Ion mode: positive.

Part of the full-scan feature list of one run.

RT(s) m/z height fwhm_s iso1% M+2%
327 261.074 2.4e1 4 - -
327 465.223 1.6e1 4 - -
328 283.151 1.6e1 2 - -
329 392.244 2.1e1 5 - -
329 111.980 1.8e1 5 - -
329 209.073 1.4e1 3 - -
330 130.963 5.5e1 11 - -
330 740.248 2.3e1 4 - -
332 331.075 6.0e1 5 - -
332 671.178 5.3e1 3 - -
332 775.177 1.8e1 6 - -
332 759.200 7.7e1 4 51 -
332 491.118 4.3e1 4 - -
333 771.203 5.8e1 6 58 -
333 747.176 1.9e1 4 - -
333 141.955 3.5e1 12 - -
333 823.228 1.6e1 3 - -
334 835.248 7.0e1 3 - -
334 169.974 1.5e1 17 - -
334 429.142 1.4e1 3 - -
334 635.278 4.2e1 3 - -
334 713.215 1.7e1 4 - -
336 186.955 3.6e1 5 - -
336 145.929 1.4e1 7 - -
337 113.963 5.3e1 10 - -
337 401.153 3.2e1 4 - -
337 497.190 2.3e1 5 - -
338 827.272 2.0e1 3 - -
338 207.058 1.3e1 3 - -
339 563.270 4.5e1 4 - -
339 867.244 1.3e1 3 - -
340 186.952 3.8e1 11 - -
340 177.052 1.8e1 10 - -
340 743.234 3.1e1 8 - -
341 770.211 1.6e1 4 - -
342 739.182 3.5e1 4 - -
342 741.190 4.4e1 5 - -
343 711.176 4.4e1 5 - -
343 773.238 7.9e1 4 - -
343 671.179 2.3e1 4 - -
343 100.505 1.4e1 16 - -
344 128.949 5.8e1 64 - -
344 141.956 4.1e1 4 - -
344 114.970 1.5e1 4 - -
344 285.161 1.4e1 4 - -
346 549.119 3.1e1 4 - -
347 330.062 2.7e1 4 - -
347 186.954 4.3e1 9 - -
347 110.015 2.0e1 9 - -
348 331.076 6.4e1 5 - -
348 141.951 2.5e1 3 - -
349 157.999 1.4e1 6 - -
350 745.185 4.5e1 5 59 -
350 112.012 2.8e1 13 - -
351 985.674 1.4e1 5 - -
352 227.024 2.5e1 4 - -
353 111.979 2.1e1 9 - -
354 121.025 3.9e1 4 - -
354 112.015 2.6e1 5 - -
354 139.035 7.0e1 4 - -
354 141.955 2.8e1 4 - -
355 982.845 3.2e1 5 - -
355 100.506 1.7e1 9 - -
355 497.233 1.6e1 3 - -
356 527.146 2.6e1 5 - -
356 341.130 4.4e1 6 - -
357 689.198 3.7e1 5 - -
357 358.128 4.4e1 5 - -
358 745.186 7.3e1 5 - -
359 186.953 4.1e1 11 - -
360 211.126 5.5e1 4 - -
360 111.980 1.7e1 3 - -
362 115.963 1.5e1 11 - -
362 700.188 7.4e1 2 - -
362 112.013 3.4e1 16 - -
362 799.269 2.2e1 3 - -
363 469.094 3.5e1 5 - -
365 659.178 6.3e1 6 - -
365 111.983 2.7e1 4 - -
365 141.953 3.2e1 5 - -
366 527.135 2.3e1 4 - -
366 169.974 1.4e1 3 - -
366 762.202 1.4e1 4 - -
368 817.212 1.6e1 5 - -
369 157.998 1.5e1 9 - -
369 1209.484 1.3e1 5 - -
370 112.955 1.6e1 11 - -
370 100.505 1.7e1 4 - -
372 186.951 4.0e1 7 - -
372 177.055 1.4e1 4 - -
373 823.326 5.5e1 4 - -
373 145.933 2.0e1 6 - -
373 241.880 1.5e1 6 - -
373 186.955 4.2e1 12 - -
373 1461.245 1.8e1 7 - -
373 824.313 1.6e1 4 - -
373 145.923 1.3e1 7 - -
374 110.013 1.5e1 6 - -
374 801.215 2.6e1 7 - -
375 557.139 4.3e1 3 - -
375 115.072 1.5e1 4 - -
376 141.958 3.1e1 7 - -
376 141.954 3.0e1 8 - -
377 689.189 6.0e1 5 - -
377 316.149 3.6e1 5 - -
377 690.201 3.0e1 5 - -
377 509.114 1.5e1 5 - -
378 179.138 5.8e1 5 - -
378 161.129 4.1e1 4 - -
378 400.195 3.3e1 5 - -
378 112.011 3.1e1 6 - -
379 613.134 2.7e1 4 - -
380 481.306 6.8e1 4 - -
380 301.246 4.4e1 4 - -
380 895.251 2.2e1 6 - -
380 115.961 1.6e1 8 - -
381 669.172 4.9e1 6 - -
381 683.333 2.1e1 2 - -
381 799.266 1.3e1 4 - -
381 186.952 4.5e1 7 - -
381 171.986 1.7e1 7 - -
382 130.964 6.4e1 18 - -
383 778.224 4.6e1 4 - -
383 141.956 3.5e1 6 - -
383 760.211 1.7e1 5 - -
384 547.273 8.0e1 4 - -
384 873.156 5.9e1 4 - -
384 281.220 4.9e1 5 - -
384 158.002 2.0e1 3 - -
384 110.016 1.8e1 17 - -
385 547.283 7.4e1 5 - -
385 457.098 1.6e1 2 - -
386 471.206 2.0e1 2 - -
386 548.264 1.6e1 3 - -
386 749.220 1.5e1 5 - -
386 299.235 1.5e1 6 - -
386 149.130 1.6e1 2 - -
387 114.968 1.9e1 4 - -
387 111.980 2.3e1 13 - -
387 157.997 1.9e1 5 - -
389 112.955 1.9e1 14 - -
390 100.508 1.3e1 4 - -
390 171.989 1.7e1 8 - -
391 128.950 6.4e1 39 - -
393 169.974 1.9e1 4 - -
394 141.960 3.7e1 4 - -
395 139.973 1.8e1 3 - -
395 117.957 1.5e1 4 - -
397 769.347 2.6e1 3 - -
397 112.011 3.3e1 7 - -
397 729.355 2.3e1 3 - -
398 100.507 2.5e1 10 - -
399 111.979 2.2e1 14 - -
399 143.960 1.4e1 3 - -
400 301.246 2.3e1 5 - -
402 154.980 1.7e1 2 - -
402 157.996 1.6e1 7 - -
404 112.013 3.2e1 18 - -
404 110.016 2.6e1 20 - -
404 557.155 1.7e1 7 - -
405 156.966 1.6e1 5 - -
406 130.964 6.9e1 39 - -
407 145.929 1.5e1 2 - -
408 113.962 6.5e1 100 - -
408 141.957 3.6e1 17 - -
409 115.961 1.9e1 16 - -
411 115.960 1.9e1 4 - -
412 169.973 2.0e1 14 - -
412 112.954 1.3e1 3 - -
412 100.505 1.6e1 9 - -
412 158.002 1.5e1 3 - -
413 154.986 1.9e1 8 - -
413 169.978 1.7e1 7 - -
413 258.875 1.6e1 5 - -
414 130.962 6.0e1 8 - -
414 156.962 1.6e1 11 - -
415 159.966 1.7e1 5 - -
415 415.148 3.5e1 4 - -
415 158.000 1.5e1 5 - -
417 285.155 1.6e1 3 - -
418 652.212 1.6e1 4 - -
419 100.507 1.5e1 8 - -
420 114.963 1.3e1 3 - -
420 497.145 3.5e1 5 - -
422 139.987 2.0e1 4 - -
422 112.015 3.1e1 8 - -
422 1462.117 1.3e1 4 - -
423 145.928 1.9e1 6 - -
423 154.990 1.3e1 5 - -
424 145.935 2.0e1 4 - -
425 186.954 5.3e1 25 - -
425 645.271 2.2e1 3 - -
426 549.121 1.9e1 7 - -
426 114.965 1.4e1 6 - -
427 111.981 2.6e1 12 - -
428 346.255 2.6e1 2 - -
428 177.125 2.1e1 6 - -
428 383.150 8.0e1 7 - -
428 257.189 3.3e1 5 - -
428 213.143 2.6e1 3 - -
